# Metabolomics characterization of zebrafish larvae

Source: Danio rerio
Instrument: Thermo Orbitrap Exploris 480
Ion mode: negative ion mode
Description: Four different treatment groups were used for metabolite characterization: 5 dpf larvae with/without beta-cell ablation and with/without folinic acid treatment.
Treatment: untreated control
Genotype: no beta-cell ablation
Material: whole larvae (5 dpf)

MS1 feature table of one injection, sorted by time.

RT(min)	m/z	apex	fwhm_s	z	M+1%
2.45	444.080	6.5e4	3	-	-
2.45	489.192	5.7e4	4	-	-
2.45	678.297	5.5e4	5	-	-
2.47	311.071	4.1e5	5	1	17
2.47	133.992	3.5e5	5	-	-
2.47	498.289	2.9e5	3	1	30
2.47	422.076	2.0e5	5	-	-
2.47	425.182	1.8e5	4	-	-
2.47	362.164	1.8e5	3	-	-
2.47	281.060	1.8e5	4	-	-
2.47	279.042	1.6e5	5	-	-
2.47	206.155	1.5e5	5	-	-
2.47	281.097	1.0e5	4	-	-
2.47	396.276	9.8e4	9	-	-
2.47	327.218	8.5e4	11	-	-
2.47	357.222	8.5e4	5	-	-
2.47	129.092	7.7e4	5	-	-
2.47	162.982	5.9e4	7	-	-
2.47	162.023	5.7e4	12	-	-
2.48	407.274	2.4e5	6	-	-
2.48	780.482	1.8e5	5	1	48
2.48	250.959	1.4e5	5	-	-
2.48	270.207	1.3e5	5	-	-
2.48	409.236	1.1e5	6	-	-
2.48	505.187	7.5e4	6	-	-
2.48	373.187	6.6e4	10	-	-
2.48	721.479	5.8e4	14	-	-
2.49	80.002	1.4e5	26	-	-
2.49	96.960	7.1e4	8	-	-
2.49	770.627	6.5e4	13	-	-
2.50	214.029	5.8e5	6	-	-
2.50	152.030	4.3e5	7	-	-
2.50	198.034	1.0e5	4	-	-
2.50	285.134	7.2e4	13	-	-
2.50	363.202	6.4e4	5	-	-
2.50	272.060	6.0e4	3	-	-
2.51	152.033	5.3e5	6	-	-
2.51	290.107	4.4e5	9	1	11
2.51	255.081	2.7e5	8	-	-
2.51	92.051	2.2e5	6	-	-
2.51	433.290	1.5e5	5	-	-
2.51	211.055	1.3e5	7	-	-
2.51	317.161	1.2e5	7	-	-
2.52	435.305	3.3e5	8	1	28
2.52	173.118	3.2e5	5	-	-
2.52	215.165	1.7e5	6	-	-
2.52	302.070	1.7e5	3	-	-
2.52	134.865	1.2e5	11	-	-
2.52	340.104	9.3e4	8	-	-
2.52	283.275	5.4e4	5	-	-
2.53	362.172	3.2e5	6	-	-
2.53	271.192	2.5e5	5	-	-
2.53	168.103	2.2e5	5	-	-
2.53	772.633	1.9e5	12	-	-
2.53	771.631	1.3e5	13	-	-
2.53	425.168	1.3e5	3	-	-
2.53	790.502	1.1e5	7	-	-
2.53	259.155	1.0e5	5	-	-
2.53	89.612	8.0e4	7	-	-
2.53	135.043	7.5e4	16	-	-
2.53	112.052	6.6e4	51	-	-
2.54	97.948	1.2e5	3	-	-
2.54	408.178	9.2e4	4	-	-
2.54	322.978	6.6e4	4	-	-
2.55	257.006	4.8e5	7	1	14
2.55	356.075	2.3e5	5	-	-
2.55	94.013	8.6e4	18	-	-
2.55	405.178	8.2e4	7	-	-
2.55	136.991	7.6e4	2	-	-
2.55	95.057	6.7e4	3	-	-
2.55	98.059	6.6e4	5	-	-
2.57	120.057	1.9e5	5	-	-
2.57	163.076	9.1e4	4	-	-
2.57	287.076	7.9e4	5	-	-
2.57	162.982	6.7e4	3	-	-
2.58	262.075	3.0e5	5	-	-
2.58	132.868	1.3e5	13	-	-
2.58	144.923	5.6e4	9	-	-
2.59	206.049	3.5e5	5	-	-
2.59	309.171	3.4e5	5	1	16
2.59	185.118	1.8e5	8	-	-
2.59	269.082	1.8e5	5	-	-
2.59	256.192	1.1e5	4	-	-
2.59	241.056	9.9e4	8	-	-
2.59	224.028	7.1e4	5	-	-
2.59	831.502	6.6e4	5	-	-
2.59	273.065	6.2e4	3	-	-
2.60	808.509	5.1e5	14	1	36
2.60	869.517	4.0e5	6	1	43
2.60	820.513	3.2e5	9	1	50
2.60	398.076	3.1e5	4	-	-
2.60	313.079	2.9e5	12	1	26
2.60	397.187	2.1e5	4	1	22
2.60	372.276	1.8e5	9	1	21
2.60	238.075	1.5e5	5	-	-
2.60	895.533	1.2e5	10	1	78
2.60	867.539	1.1e5	6	1	45
2.60	98.171	1.0e5	3	-	-
2.60	297.280	9.8e4	17	-	-
2.60	758.497	8.9e4	8	-	-
